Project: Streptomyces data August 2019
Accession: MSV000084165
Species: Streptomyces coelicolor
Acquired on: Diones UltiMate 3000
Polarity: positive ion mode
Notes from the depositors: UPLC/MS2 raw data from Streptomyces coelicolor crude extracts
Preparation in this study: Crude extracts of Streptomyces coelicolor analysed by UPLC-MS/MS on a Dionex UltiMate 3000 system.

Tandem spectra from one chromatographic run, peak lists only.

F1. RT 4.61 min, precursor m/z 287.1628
• mz 69.071 intens 7
• mz 70.066 intens 4
• mz 84.045 intens 9
• mz 84.081 intens 4
• mz 86.097 intens 29
• mz 112.113 intens 100
• mz 128.071 intens 10
• mz 144.102 intens 4
• mz 156.066 intens 13
• mz 174.076 intens 78
• mz 241.155 intens 3
• mz 287.160 intens 42

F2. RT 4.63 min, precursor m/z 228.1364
• mz 85.040 intens 3
• mz 141.102 intens 57
• mz 169.097 intens 16
• mz 211.108 intens 100

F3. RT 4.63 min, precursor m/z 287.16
• mz 69.071 intens 6
• mz 70.066 intens 4
• mz 84.045 intens 6
• mz 84.082 intens 5
• mz 86.097 intens 24
• mz 112.113 intens 100
• mz 128.071 intens 9
• mz 144.102 intens 4
• mz 156.066 intens 12
• mz 174.076 intens 74
• mz 241.156 intens 4
• mz 287.160 intens 38

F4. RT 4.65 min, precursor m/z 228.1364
• mz 85.040 intens 3
• mz 113.108 intens 3
• mz 140.107 intens 3
• mz 141.102 intens 56
• mz 169.097 intens 16
• mz 211.108 intens 100

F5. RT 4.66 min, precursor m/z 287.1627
• mz 56.051 intens 3
• mz 69.071 intens 3
• mz 70.066 intens 7
• mz 84.045 intens 6
• mz 84.082 intens 7
• mz 86.097 intens 25
• mz 112.113 intens 100
• mz 128.071 intens 8
• mz 144.102 intens 9
• mz 156.066 intens 12
• mz 174.076 intens 71
• mz 241.154 intens 3
• mz 287.160 intens 37

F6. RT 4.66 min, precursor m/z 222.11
• mz 70.066 intens 15
• mz 87.045 intens 59
• mz 136.076 intens 100
• mz 222.113 intens 88

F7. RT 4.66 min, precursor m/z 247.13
• mz 69.071 intens 4
• mz 70.030 intens 23
• mz 72.082 intens 4
• mz 74.025 intens 15
• mz 83.061 intens 4
• mz 86.097 intens 100
• mz 88.040 intens 5
• mz 132.102 intens 41
• mz 155.118 intens 17
• mz 184.097 intens 3
• mz 201.124 intens 83
• mz 247.130 intens 11

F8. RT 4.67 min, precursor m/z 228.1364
• mz 140.107 intens 4
• mz 141.102 intens 56
• mz 169.097 intens 17
• mz 211.108 intens 100

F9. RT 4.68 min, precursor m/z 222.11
• mz 70.066 intens 14
• mz 87.045 intens 57
• mz 136.076 intens 100
• mz 222.113 intens 89

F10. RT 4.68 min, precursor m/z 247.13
• mz 70.030 intens 23
• mz 74.025 intens 17
• mz 83.061 intens 4
• mz 86.097 intens 100
• mz 88.040 intens 5
• mz 132.102 intens 38
• mz 155.118 intens 19
• mz 183.113 intens 3
• mz 184.097 intens 3
• mz 201.124 intens 81
• mz 247.130 intens 11

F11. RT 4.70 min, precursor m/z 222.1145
• mz 70.066 intens 11
• mz 87.045 intens 56
• mz 136.076 intens 100
• mz 222.113 intens 89

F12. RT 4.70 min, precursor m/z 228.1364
• mz 126.092 intens 3
• mz 140.107 intens 7
• mz 141.102 intens 56
• mz 169.097 intens 17
• mz 211.108 intens 100

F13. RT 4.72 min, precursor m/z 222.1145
• mz 70.066 intens 9
• mz 87.045 intens 55
• mz 136.076 intens 100
• mz 222.113 intens 89

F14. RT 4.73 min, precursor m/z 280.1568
• mz 70.066 intens 2
• mz 72.082 intens 13
• mz 83.050 intens 2
• mz 84.082 intens 4
• mz 86.097 intens 4
• mz 95.050 intens 12
• mz 99.045 intens 1
• mz 113.060 intens 2
• mz 118.087 intens 6
• mz 129.102 intens 2
• mz 136.112 intens 1
• mz 150.092 intens 2
• mz 152.071 intens 2
• mz 162.079 intens 1
• mz 162.091 intens 8
• mz 168.103 intens 7
• mz 180.102 intens 23
• mz 198.113 intens 5
• mz 208.097 intens 2
• mz 209.106 intens 8
• mz 216.139 intens 3
• mz 220.064 intens 2
• mz 234.130 intens 1
• mz 234.149 intens 5
• mz 244.135 intens 6
• mz 250.075 intens 2
• mz 262.145 intens 18
• mz 280.155 intens 100

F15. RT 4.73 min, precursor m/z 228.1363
• mz 126.092 intens 5
• mz 140.107 intens 11
• mz 141.102 intens 50
• mz 169.097 intens 18
• mz 210.149 intens 3
• mz 211.108 intens 100

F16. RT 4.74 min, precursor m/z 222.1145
• mz 70.066 intens 6
• mz 87.045 intens 58
• mz 136.076 intens 100
• mz 222.113 intens 90

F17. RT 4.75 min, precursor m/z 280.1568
• mz 70.066 intens 2
• mz 72.082 intens 10
• mz 81.034 intens 1
• mz 83.050 intens 1
• mz 84.081 intens 1
• mz 86.097 intens 1
• mz 95.050 intens 12
• mz 99.045 intens 1
• mz 113.060 intens 3
• mz 116.071 intens 1
• mz 118.087 intens 3
• mz 134.097 intens 2
• mz 136.112 intens 4
• mz 150.092 intens 2
• mz 152.071 intens 2
• mz 162.091 intens 7
• mz 168.102 intens 6
• mz 180.102 intens 22
• mz 198.113 intens 5
• mz 209.105 intens 8
• mz 210.112 intens 2
• mz 216.139 intens 4
• mz 220.064 intens 1
• mz 234.149 intens 5
• mz 244.134 intens 6
• mz 250.074 intens 4
• mz 262.145 intens 18
• mz 280.155 intens 100

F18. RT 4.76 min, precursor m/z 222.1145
• mz 70.066 intens 6
• mz 87.045 intens 58
• mz 136.076 intens 100
• mz 222.113 intens 90

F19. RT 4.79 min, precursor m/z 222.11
• mz 70.066 intens 5
• mz 87.045 intens 59
• mz 136.076 intens 100
• mz 222.113 intens 90

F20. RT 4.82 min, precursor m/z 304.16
• mz 60.057 intens 3
• mz 86.097 intens 17
• mz 127.051 intens 5
• mz 132.102 intens 10
• mz 143.118 intens 7
• mz 145.061 intens 7
• mz 173.056 intens 5
• mz 189.124 intens 3
• mz 217.134 intens 12
• mz 240.134 intens 6
• mz 244.145 intens 5
• mz 245.129 intens 100
• mz 287.150 intens 18

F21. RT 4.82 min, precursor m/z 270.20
• mz 60.057 intens 4
• mz 182.166 intens 3
• mz 183.150 intens 12
• mz 210.160 intens 4
• mz 211.144 intens 100
• mz 253.166 intens 20

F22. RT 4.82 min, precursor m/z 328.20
• mz 70.066 intens 20
• mz 84.082 intens 15
• mz 114.103 intens 13
• mz 116.071 intens 18
• mz 126.092 intens 64
• mz 154.086 intens 100
• mz 158.093 intens 3
• mz 175.119 intens 74
• mz 328.198 intens 88

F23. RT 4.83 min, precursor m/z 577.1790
• mz 84.045 intens 12
• mz 96.045 intens 39
• mz 126.055 intens 100
• mz 149.009 intens 16
• mz 162.076 intens 26
• mz 194.031 intens 5
• mz 208.046 intens 24
• mz 209.038 intens 3
• mz 213.088 intens 3
• mz 236.042 intens 5
• mz 273.110 intens 4
• mz 494.453 intens 4
• mz 533.871 intens 3
• mz 541.884 intens 3
• mz 571.749 intens 3

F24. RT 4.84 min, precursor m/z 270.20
• mz 183.150 intens 11
• mz 210.161 intens 5
• mz 211.144 intens 100
• mz 253.166 intens 21

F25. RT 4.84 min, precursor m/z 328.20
• mz 70.066 intens 20
• mz 84.082 intens 14
• mz 114.103 intens 12
• mz 116.071 intens 26
• mz 126.092 intens 57
• mz 154.086 intens 100
• mz 175.119 intens 76
• mz 181.097 intens 6
• mz 292.177 intens 4
• mz 328.198 intens 83

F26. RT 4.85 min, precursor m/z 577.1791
• mz 84.045 intens 12
• mz 96.045 intens 34
• mz 126.055 intens 100
• mz 149.009 intens 5
• mz 162.076 intens 20
• mz 194.030 intens 3
• mz 208.047 intens 23
• mz 540.478 intens 5

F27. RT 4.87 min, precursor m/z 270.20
• mz 60.057 intens 4
• mz 183.150 intens 11
• mz 210.160 intens 6
• mz 211.144 intens 100
• mz 253.166 intens 22

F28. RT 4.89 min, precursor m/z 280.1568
• mz 70.066 intens 2
• mz 72.082 intens 4
• mz 84.082 intens 2
• mz 86.097 intens 1
• mz 95.050 intens 17
• mz 112.088 intens 1
• mz 118.087 intens 1
• mz 136.112 intens 4
• mz 150.092 intens 6
• mz 152.071 intens 16
• mz 162.092 intens 28
• mz 168.102 intens 6
• mz 174.092 intens 1
• mz 180.102 intens 21
• mz 192.103 intens 2
• mz 198.113 intens 1
• mz 208.097 intens 1
• mz 209.105 intens 5
• mz 216.139 intens 5
• mz 218.155 intens 2
• mz 220.109 intens 2
• mz 221.092 intens 1
• mz 226.123 intens 1
• mz 234.151 intens 4
• mz 244.134 intens 14
• mz 250.075 intens 1
• mz 262.144 intens 36
• mz 280.155 intens 100

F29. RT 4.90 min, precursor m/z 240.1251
• mz 71.050 intens 21
• mz 152.071 intens 5
• mz 162.092 intens 4
• mz 170.081 intens 16
• mz 180.102 intens 3
• mz 194.081 intens 18
• mz 212.128 intens 3
• mz 222.113 intens 100
• mz 240.123 intens 56

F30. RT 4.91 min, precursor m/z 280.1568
• mz 70.066 intens 1
• mz 72.082 intens 2
• mz 86.097 intens 1
• mz 95.050 intens 19
• mz 113.060 intens 2
• mz 134.097 intens 1
• mz 136.112 intens 3
• mz 150.092 intens 8
• mz 152.071 intens 18
• mz 162.092 intens 30
• mz 168.102 intens 6
• mz 174.092 intens 1
• mz 176.107 intens 1
• mz 180.102 intens 21
• mz 192.103 intens 3
• mz 209.105 intens 3
• mz 216.139 intens 5
• mz 218.155 intens 2
• mz 226.123 intens 1
• mz 234.150 intens 5
• mz 244.134 intens 13
• mz 262.144 intens 37
• mz 280.155 intens 100
